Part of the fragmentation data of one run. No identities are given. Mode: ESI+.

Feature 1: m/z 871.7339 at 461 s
[184.0735,17]
[813.6813,100]
[871.7347,13]

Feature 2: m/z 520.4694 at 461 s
[107.0491,19]
[149.0587,57]
[163.1127,11]
[167.0685,16]
[219.1757,4]
[391.3196,93]
[447.3824,100]
[447.4299,3]
[503.3046,7]
[503.4421,13]
[503.4602,6]
[520.4678,52]

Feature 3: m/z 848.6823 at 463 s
[184.0722,14]
[626.5859,4]
[789.5656,5]
[790.6248,100]

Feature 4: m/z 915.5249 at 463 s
[195.0374,10]
[253.0891,32]
[721.5010,100]
[835.6713,4]
[857.4648,5]
[857.4940,4]

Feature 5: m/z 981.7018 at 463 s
[184.0725,15]
[787.6678,100]
[981.6966,18]

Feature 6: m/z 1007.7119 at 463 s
[184.0723,12]
[813.6817,100]
[1007.7076,21]

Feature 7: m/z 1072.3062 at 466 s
[266.9988,1]
[281.0494,4]
[297.0812,1]
[299.0638,1]
[341.0171,3]
[355.0694,17]
[371.0999,17]
[429.0876,11]
[445.1195,11]
[503.1055,5]
[519.1340,2]
[577.1279,2]
[1037.2649,12]
[1072.3030,100]

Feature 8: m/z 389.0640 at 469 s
[116.9679,36]
[134.9769,6]
[195.0355,100]
[371.0555,21]
[389.0627,8]

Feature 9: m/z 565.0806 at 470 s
[195.0345,26]
[268.9473,5]
[310.9945,7]
[329.0060,15]
[353.0404,4]
[371.0537,100]
[463.4146,9]
[519.4720,41]
[520.4731,4]
[529.4697,6]
[547.4646,22]
[565.0746,18]

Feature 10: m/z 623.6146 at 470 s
[59.0654,17]
[116.9657,1]
[195.0330,10]
[195.0457,2]
[371.0515,26]
[518.4793,4]
[565.5624,19]
[606.5969,8]
[623.6195,100]

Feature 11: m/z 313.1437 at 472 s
[62.9857,4]
[65.0445,4]
[91.0542,85]
[105.0322,13]
[144.9812,6]
[149.0212,100]
[205.0866,17]
[217.0143,9]
[269.0288,6]
[278.2224,4]
[313.1477,41]

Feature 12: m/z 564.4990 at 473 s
[57.0727,4]
[165.1259,5]
[193.1191,7]
[195.0349,3]
[221.1156,8]
[249.1834,9]
[259.1674,3]
[277.1817,7]
[463.4172,16]
[491.4082,12]
[519.4734,90]
[529.4566,15]
[547.4726,58]
[564.4970,100]

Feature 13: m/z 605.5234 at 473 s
[59.0625,15]
[217.0177,71]
[411.0468,78]
[467.3972,2]
[487.3810,2]
[513.3901,4]
[541.4619,8]
[545.3322,3]
[569.4630,30]
[573.4912,3]
[605.5181,100]

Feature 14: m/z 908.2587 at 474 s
[223.0610,8]
[266.9978,8]
[268.9817,3]
[281.0495,23]
[297.0820,10]
[299.0608,7]
[341.0163,28]
[355.0686,95]
[359.0283,6]
[371.1000,100]
[429.0882,51]
[445.1180,72]
[503.1093,12]
[519.1381,13]

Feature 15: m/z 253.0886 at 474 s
[59.0628,40]
[88.9372,4]
[114.9527,3]
[116.9677,80]
[134.9779,5]
[195.0354,100]
[253.0886,13]

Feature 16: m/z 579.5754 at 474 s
[59.0629,20]
[59.0714,11]
[296.2919,9]
[431.3830,17]
[450.9828,12]
[519.4307,6]
[561.5233,13]
[562.4548,39]
[562.5516,29]
[579.5831,100]

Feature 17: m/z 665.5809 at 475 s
[59.0628,22]
[339.2914,2]
[340.2863,5]
[341.2911,3]
[364.2987,2]
[366.2950,2]
[440.2097,2]
[592.5003,4]
[609.4060,4]
[630.5399,7]
[647.5991,8]
[648.5499,6]
[648.5889,7]
[665.5868,100]

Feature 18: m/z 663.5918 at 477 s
[314.2739,12]
[337.2690,54]
[338.2783,58]
[339.2879,81]
[340.2902,91]
[363.2849,22]
[364.2909,36]
[365.3046,16]
[366.3073,25]
[495.2705,32]
[551.3227,38]
[607.3877,43]
[628.5382,100]
[646.5470,92]

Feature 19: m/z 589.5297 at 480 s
[59.0633,26]
[201.0465,17]
[219.0513,1]
[313.2646,7]
[314.2850,14]
[315.2793,11]
[395.0680,19]
[395.0846,18]
[485.0875,3]
[552.5028,7]
[554.5095,28]
[572.5152,3]
[589.5337,100]

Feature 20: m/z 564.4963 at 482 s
[165.0549,27]
[193.1193,36]
[195.0987,13]
[221.1171,32]
[239.1267,27]
[249.1859,14]
[277.1793,35]
[435.3556,19]
[491.4097,62]
[519.4952,15]
[529.4570,17]
[547.4764,100]
[547.5319,24]
[564.4880,80]

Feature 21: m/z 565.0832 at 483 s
[195.0342,24]
[268.9500,4]
[310.9939,5]
[329.0067,14]
[353.0402,3]
[371.0532,100]
[565.0778,9]

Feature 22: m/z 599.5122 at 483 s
[59.0627,27]
[231.0966,3]
[539.4772,7]
[582.4604,3]
[599.5098,100]

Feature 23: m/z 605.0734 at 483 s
[217.0183,100]
[411.0451,72]
[605.0698,9]

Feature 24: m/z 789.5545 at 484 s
[116.9667,6]
[195.0354,100]
[789.5589,16]

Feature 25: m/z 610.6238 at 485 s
[59.0624,23]
[59.0687,17]
[313.2766,18]
[339.2889,28]
[369.3573,25]
[416.2151,39]
[529.5161,12]
[535.5428,18]
[575.5148,31]
[575.5741,37]
[593.5595,100]
[593.5843,12]
[593.6221,44]
[610.6215,63]

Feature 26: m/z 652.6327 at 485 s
[59.0638,14]
[337.2699,48]
[339.2869,6]
[355.2875,16]
[355.3202,62]
[547.4730,11]
[617.5546,94]
[617.6258,16]
[634.6055,41]
[635.3611,8]
[635.5378,11]
[643.5203,30]
[643.5613,8]
[652.6265,100]

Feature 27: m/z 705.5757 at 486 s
[59.0625,14]
[195.0373,6]
[196.0424,2]
[217.0144,2]
[429.3652,7]
[430.3684,3]
[445.3597,5]
[645.3071,2]
[645.4595,3]
[645.5294,2]
[645.5544,2]
[647.5695,1]
[705.5734,100]

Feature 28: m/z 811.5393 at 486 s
[184.0737,12]
[217.0176,42]
[617.1757,23]
[617.5068,100]
[631.6162,5]
[644.5294,7]
[670.6196,17]
[749.4944,10]
[751.4894,4]
[751.5204,4]
[793.6717,15]
[811.5435,64]

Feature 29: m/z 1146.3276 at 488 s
[266.9988,1]
[281.0515,3]
[297.0832,1]
[341.0173,3]
[355.0695,15]
[371.1002,14]
[429.0862,13]
[445.1178,11]
[503.1060,4]
[519.1372,2]
[577.1260,1]
[1095.2655,1]
[1111.2848,13]
[1146.3223,100]

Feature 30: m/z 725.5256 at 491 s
[59.0621,31]
[643.5248,100]
[725.5280,22]

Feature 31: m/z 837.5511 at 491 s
[217.0167,5]
[643.5231,26]
[654.6136,50]
[778.6052,100]
[837.5490,9]

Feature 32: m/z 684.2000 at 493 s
[147.0648,1]
[207.0322,2]
[221.0830,5]
[267.0010,3]
[281.0487,3]
[295.1018,1]
[341.0195,19]
[355.0712,12]
[359.0318,4]
[400.9865,3]
[429.0878,29]
[475.0057,1]
[489.0564,2]
[684.2029,100]

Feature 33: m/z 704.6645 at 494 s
[59.0617,8]
[174.0712,5]
[174.1335,7]
[419.2398,5]
[419.3481,7]
[432.4602,3]
[548.4886,4]
[627.5946,4]
[644.4201,44]
[645.4257,5]
[669.6116,13]
[687.6317,10]
[687.6719,7]
[704.6674,100]

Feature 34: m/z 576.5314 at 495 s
[97.1013,1]
[177.1132,2]
[195.0438,1]
[527.4456,3]
[541.5209,3]
[559.3708,3]
[559.3908,3]
[576.5294,100]

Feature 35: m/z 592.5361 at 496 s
[59.0629,24]
[60.0621,4]
[295.2644,21]
[321.2746,12]
[321.2864,2]
[475.4178,3]
[476.4176,10]
[532.4717,2]
[534.3417,9]
[557.5192,7]
[575.5012,7]
[575.5726,4]
[590.6525,2]
[592.5328,100]

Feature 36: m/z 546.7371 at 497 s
[161.0948,9]
[167.0631,6]
[219.1022,4]
[220.1072,12]
[230.1732,7]
[261.1516,11]
[275.1581,6]
[276.1732,43]
[419.3452,23]
[475.4032,7]
[487.4404,11]
[490.4103,7]
[529.3656,15]
[529.4535,100]

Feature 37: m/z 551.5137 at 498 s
[107.0490,17]
[108.0532,9]
[149.0595,30]
[150.0629,31]
[151.0641,20]
[168.0722,15]
[169.0755,12]
[420.3523,16]
[421.3558,58]
[422.3603,73]
[477.4198,54]
[478.4217,100]
[534.4843,18]
[551.5121,92]

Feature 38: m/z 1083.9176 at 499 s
[419.3479,4]
[475.4135,9]
[476.4082,6]
[532.4678,4]
[535.5441,3]
[536.5466,3]
[548.5033,13]
[549.5048,12]
[553.4568,100]
[553.5703,3]
[1083.9270,10]

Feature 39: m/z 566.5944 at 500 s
[59.0630,5]
[71.0865,5]
[165.0555,8]
[195.0380,6]
[241.2163,7]
[283.2612,5]
[371.0581,8]
[372.0561,16]
[437.3530,10]
[531.5114,8]
[531.5529,9]
[548.5813,5]
[549.4725,5]
[549.5594,100]

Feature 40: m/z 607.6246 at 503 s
[59.0622,100]
[165.0919,6]
[195.0349,7]
[217.0169,12]
[218.0212,8]
[301.1532,11]
[413.2660,37]
[430.3679,10]
[431.3768,12]
[534.4044,13]
[547.5022,7]
[571.5406,9]
[589.5524,31]
[590.5874,21]

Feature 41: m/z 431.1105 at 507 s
[116.9677,15]
[134.9773,8]
[195.0348,72]
[237.0820,100]
[344.9557,3]
[387.0101,5]
[431.1142,14]

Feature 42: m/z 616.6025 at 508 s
[313.2738,18]
[314.2774,19]
[315.2803,15]
[341.3058,11]
[342.3080,25]
[343.3109,14]
[557.1621,5]
[579.5379,5]
[580.5300,4]
[581.5374,100]
[599.5450,7]

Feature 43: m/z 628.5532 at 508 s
[100.1142,20]
[355.0688,9]
[355.2845,18]
[355.2960,31]
[369.3554,12]
[371.1040,35]
[383.3138,28]
[411.3267,10]
[411.3536,10]
[429.0980,8]
[467.4070,24]
[523.4773,8]
[593.5533,15]
[628.5455,100]

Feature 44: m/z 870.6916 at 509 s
[59.0635,1]
[184.0725,14]
[195.0331,1]
[217.0178,3]
[571.3941,1]
[676.6211,27]
[685.6184,1]
[808.5012,1]
[810.4477,1]
[810.5591,1]
[811.6262,1]
[812.5767,2]
[834.6774,1]
[870.6824,100]

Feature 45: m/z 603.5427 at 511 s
[59.0649,4]
[235.1246,1]
[409.0779,1]
[543.2108,4]
[561.3707,3]
[603.5389,100]

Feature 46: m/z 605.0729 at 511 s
[217.0171,100]
[252.2677,8]
[264.2681,74]
[282.2786,11]
[411.0471,89]
[586.5833,10]
[605.0717,5]

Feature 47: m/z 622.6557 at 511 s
[252.2680,5]
[264.2684,56]
[282.2794,9]
[586.5905,13]
[604.6014,100]

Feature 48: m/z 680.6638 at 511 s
[59.0627,17]
[264.2683,2]
[381.2986,1]
[495.2580,2]
[495.2814,1]
[551.3264,3]
[604.5985,5]
[607.3921,5]
[622.6177,1]
[645.6543,1]
[662.6450,2]
[663.4487,16]
[678.4857,1]
[680.6649,100]

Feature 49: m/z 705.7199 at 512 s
[59.0624,16]
[429.3810,6]
[441.3123,6]
[565.7313,4]
[579.3639,4]
[645.5368,35]
[645.5781,6]
[646.5623,8]
[647.5396,4]
[647.5637,5]
[687.6589,9]
[688.5991,6]
[688.6752,5]
[705.7192,100]

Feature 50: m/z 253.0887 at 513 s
[59.0625,43]
[88.9376,3]
[114.9513,3]
[116.9677,76]
[134.9774,7]
[195.0359,100]
[253.0875,15]

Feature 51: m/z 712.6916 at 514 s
[59.0628,8]
[429.3585,7]
[430.3755,19]
[489.4312,11]
[636.6239,8]
[650.6016,6]
[654.6337,15]
[659.6214,8]
[677.6305,8]
[677.6746,8]
[694.5555,5]
[694.6625,6]
[695.6215,6]
[712.6851,100]

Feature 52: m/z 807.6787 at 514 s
[59.0626,9]
[184.0733,11]
[195.0391,2]
[549.4863,3]
[645.5471,21]
[645.5914,3]
[682.3043,4]
[687.5158,13]
[696.3010,3]
[745.4594,3]
[747.4811,9]
[747.5532,23]
[772.4883,3]
[807.6841,100]

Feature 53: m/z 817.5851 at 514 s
[116.9667,5]
[184.0739,9]
[195.0354,100]
[196.0396,3]
[429.3710,3]
[676.6316,18]
[757.3904,4]
[759.5505,4]
[759.5743,12]
[817.5869,20]

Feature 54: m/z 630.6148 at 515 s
[252.2690,1]
[262.2595,2]
[264.2676,28]
[282.2794,4]
[328.2910,1]
[357.0632,1]
[595.5433,1]
[595.5915,1]
[600.5875,3]
[600.6279,4]
[612.6047,10]
[613.5699,2]
[630.6116,100]

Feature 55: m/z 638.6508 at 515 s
[59.0610,10]
[311.2983,10]
[339.2878,36]
[339.2994,12]
[341.3041,33]
[585.5938,14]
[603.5348,100]
[603.5644,11]
[603.5951,7]
[603.6246,11]
[620.6061,14]
[621.3130,14]
[621.5523,7]
[621.6121,14]

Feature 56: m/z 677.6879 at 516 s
[59.0617,37]
[378.3294,7]
[579.5302,40]
[579.5593,22]
[595.5452,34]
[616.1737,41]
[617.1775,100]
[617.4634,9]
[642.5601,14]
[642.5958,17]
[647.5532,9]
[660.6373,16]
[660.6646,7]
[671.6121,5]

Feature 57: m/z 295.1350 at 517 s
[116.9669,52]
[134.9774,7]
[195.0349,86]
[237.0820,100]
[295.1358,4]

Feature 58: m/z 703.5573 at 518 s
[184.0663,1]
[195.0373,3]
[335.2196,8]
[445.3597,4]
[509.2831,1]
[626.9868,8]
[643.4695,3]
[643.5096,2]
[703.5591,100]

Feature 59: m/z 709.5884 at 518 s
[59.0616,99]
[60.0662,7]
[217.0120,6]
[468.3430,9]
[468.3736,9]
[589.2714,42]
[589.5061,26]
[649.5302,33]
[674.6993,6]
[692.6517,17]
[692.6952,17]
[709.5786,100]

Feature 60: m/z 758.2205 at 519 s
[147.0647,1]
[207.0317,1]
[221.0835,4]
[266.9972,1]
[281.0503,17]
[299.0613,3]
[326.9702,2]
[341.0176,8]
[355.0687,6]
[359.0247,1]
[415.0363,7]
[429.0864,10]
[503.1040,15]
[758.2178,100]

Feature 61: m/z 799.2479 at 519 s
[59.0623,11]
[217.0168,33]
[411.0446,62]
[605.0726,18]
[799.2448,100]

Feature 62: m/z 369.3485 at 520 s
[81.0751,56]
[133.1033,33]
[135.1215,85]
[147.1125,34]
[161.1305,93]
[215.1778,21]
[243.2071,15]
[247.9055,60]
[259.2350,92]
[273.2567,31]
[308.0016,50]
[309.0183,92]
[309.0574,100]
[309.1271,50]

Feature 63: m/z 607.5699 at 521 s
[59.0624,21]
[59.0671,9]
[135.1139,11]
[217.0177,88]
[337.2786,8]
[413.2521,98]
[413.2733,42]
[589.6235,100]
[590.5859,17]
[605.6700,23]

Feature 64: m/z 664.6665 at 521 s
[59.0635,18]
[495.2635,4]
[496.2654,11]
[551.3290,4]
[552.3325,14]
[608.3832,6]
[629.5239,11]
[629.6321,5]
[632.5818,4]
[646.6295,3]
[647.5502,20]
[647.6663,100]

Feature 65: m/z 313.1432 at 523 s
[59.0600,4]
[91.0559,80]
[105.0286,10]
[144.9809,6]
[149.0235,100]
[226.9831,36]
[252.9943,8]
[269.0304,12]
[313.1449,49]

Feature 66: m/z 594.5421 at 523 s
[295.2587,12]
[297.2781,100]
[321.2823,55]
[323.2931,12]
[457.0070,4]
[475.0335,4]
[487.0433,4]
[517.5166,6]
[576.5613,6]
[577.5340,14]
[577.5826,11]
[577.6083,9]
[594.5447,100]

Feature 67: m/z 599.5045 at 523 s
[59.0644,31]
[497.0123,61]
[539.4641,63]
[597.5648,100]

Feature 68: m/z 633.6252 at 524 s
[59.0624,27]
[165.0904,5]
[289.2934,5]
[427.3506,6]
[428.0190,5]
[429.3727,100]
[430.3729,11]
[430.3924,6]
[445.3685,59]
[487.4280,9]
[488.4474,6]
[615.6127,7]
[631.6008,4]
[633.6255,96]

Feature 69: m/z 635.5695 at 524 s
[59.0622,84]
[237.0707,5]
[237.0834,4]
[383.3059,9]
[431.3775,44]
[446.3627,20]
[474.4000,15]
[516.4496,5]
[575.4977,11]
[617.5966,12]
[618.6155,35]
[635.5710,100]

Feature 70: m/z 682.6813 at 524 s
[59.0626,10]
[446.3355,5]
[497.2672,4]
[552.3320,29]
[553.3337,22]
[609.3973,28]
[624.3965,14]
[629.5949,6]
[647.6141,10]
[647.6715,8]
[665.4393,16]
[665.4570,58]
[665.7108,4]
[682.6792,100]

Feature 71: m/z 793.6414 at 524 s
[59.0619,6]
[493.3818,10]
[659.6165,5]
[793.6343,100]

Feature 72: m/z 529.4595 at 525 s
[149.0574,4]
[161.0961,5]
[201.1268,4]
[217.0186,7]
[217.1642,5]
[219.1730,6]
[221.1169,9]
[235.1676,18]
[259.1663,9]
[335.1273,11]
[417.3416,7]
[473.3927,9]
[487.4551,27]
[529.4629,100]

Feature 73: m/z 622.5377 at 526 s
[161.0944,30]
[203.1039,31]
[217.1599,9]
[219.0993,11]
[259.1678,14]
[276.1684,8]
[324.3007,8]
[461.3486,8]
[473.3971,55]
[529.4573,100]
[545.4611,21]
[546.4517,14]
[605.6203,16]
[622.5314,11]

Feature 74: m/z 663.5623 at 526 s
[59.0633,60]
[264.2643,20]
[369.3470,24]
[439.2129,40]
[495.2693,66]
[551.3293,62]
[581.5163,50]
[627.6543,40]
[631.5757,18]
[645.6280,79]
[645.6507,43]
[646.6392,68]
[658.6072,100]
[663.5613,81]

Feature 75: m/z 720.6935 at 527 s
[59.0632,8]
[123.1155,4]
[369.3510,24]
[425.3691,4]
[579.5389,4]
[605.5394,4]
[684.6442,5]
[685.5751,6]
[685.6860,7]
[690.6396,9]
[703.4835,6]
[703.5571,10]
[703.6931,18]
[720.6977,100]

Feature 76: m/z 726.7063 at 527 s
[59.0618,8]
[357.1970,1]
[371.3632,1]
[664.5991,2]
[666.5452,1]
[666.6017,1]
[668.6311,1]
[668.6521,3]
[685.4378,4]
[691.5579,1]
[691.6771,2]
[708.5365,1]
[724.3891,1]
[726.7026,100]

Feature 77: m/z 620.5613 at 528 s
[264.2683,4]
[265.2746,5]
[265.2845,3]
[297.2855,4]
[321.2791,61]
[323.2934,74]
[525.2118,5]
[540.4348,5]
[555.2664,13]
[602.6227,4]
[603.5268,29]
[603.6134,28]
[618.5648,3]
[620.5581,100]

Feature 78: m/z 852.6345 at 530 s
[217.0166,5]
[579.5247,10]
[616.1728,7]
[621.4691,5]
[621.4980,3]
[658.6010,29]
[689.6345,3]
[711.6031,5]
[711.6362,3]
[809.5960,3]
[817.6302,2]
[817.6805,2]
[819.6392,6]
[852.6442,100]

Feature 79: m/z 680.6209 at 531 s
[337.2729,4]
[383.3522,6]
[439.2013,5]
[495.2660,16]
[551.3265,22]
[607.3918,25]
[607.4195,3]
[645.5762,9]
[663.4495,100]
[663.6550,4]
[680.6177,11]

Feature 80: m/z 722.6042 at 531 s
[59.0624,8]
[319.2279,4]
[337.2453,3]
[369.3511,65]
[370.3559,4]
[371.3561,3]
[579.3594,11]
[607.5658,7]
[687.5632,4]
[687.6649,5]
[705.4940,100]
[722.6065,21]

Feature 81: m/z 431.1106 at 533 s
[116.9682,21]
[134.9779,5]
[195.0338,76]
[237.0807,100]
[431.1141,6]

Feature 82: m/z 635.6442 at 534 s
[59.0625,26]
[237.0797,1]
[399.2972,1]
[429.3756,2]
[430.3748,4]
[431.3772,3]
[431.4003,1]
[446.3705,3]
[447.3736,2]
[575.2161,2]
[600.5884,1]
[618.6239,2]
[633.6288,1]
[635.6396,100]

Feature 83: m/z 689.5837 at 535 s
[59.0628,19]
[369.3603,2]
[370.3638,1]
[463.1519,1]
[585.4530,3]
[629.2667,1]
[629.4686,2]
[672.5826,1]
[689.5768,100]

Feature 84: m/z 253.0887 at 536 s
[59.0630,48]
[88.9383,4]
[116.9680,78]
[134.9788,8]
[152.9874,3]
[195.0354,100]
[253.0868,12]

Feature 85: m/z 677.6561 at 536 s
[59.0625,22]
[264.2604,17]
[264.2762,12]
[265.2775,7]
[293.3002,7]
[558.1497,26]
[579.5306,89]
[617.1683,64]
[617.2188,22]
[617.5574,14]
[629.6510,11]
[659.6505,100]
[660.5966,7]
[660.6649,29]

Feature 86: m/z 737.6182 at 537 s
[59.0634,35]
[179.0039,16]
[264.2674,25]
[432.2796,28]
[450.2893,10]
[579.5366,19]
[632.6224,38]
[655.6365,20]
[677.5825,10]
[702.5737,100]
[702.6013,10]
[702.6760,16]
[720.5226,26]
[720.5743,66]

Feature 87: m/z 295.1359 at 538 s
[114.9521,3]
[116.9678,67]
[134.9783,6]
[195.0355,89]
[237.0838,100]
[295.1394,3]

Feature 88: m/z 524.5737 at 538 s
[59.0612,5]
[111.1131,4]
[447.1229,4]
[507.4366,9]
[507.5129,22]
[507.5447,22]
[524.5666,100]

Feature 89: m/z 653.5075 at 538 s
[243.1357,10]
[264.2693,10]
[265.2737,5]
[275.2724,6]
[348.3011,22]
[433.3617,13]
[511.3715,25]
[511.4083,7]
[568.4351,10]
[569.4565,7]
[634.6551,7]
[635.6215,6]
[635.6462,17]
[653.5085,100]

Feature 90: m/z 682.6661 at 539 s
[383.3119,6]
[385.3422,6]
[409.3332,15]
[497.2817,6]
[577.5128,9]
[577.5327,4]
[609.4090,5]
[622.5520,8]
[646.6672,7]
[664.6591,40]
[665.4578,17]
[665.5983,8]
[672.6196,18]
[682.6666,100]

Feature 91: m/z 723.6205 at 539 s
[59.0619,7]
[59.0684,4]
[455.3537,6]
[529.5515,13]
[608.5702,23]
[641.5144,5]
[706.4956,76]
[706.5408,27]
[723.6169,100]

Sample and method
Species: Mus musculus
Method: positive ion mode
Material: Plasma
Genotype: db/db diabetic
Health: diabetic
Title: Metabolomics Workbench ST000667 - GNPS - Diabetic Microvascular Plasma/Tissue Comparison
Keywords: Metabolomics Workbench, ST000667, MS analysis
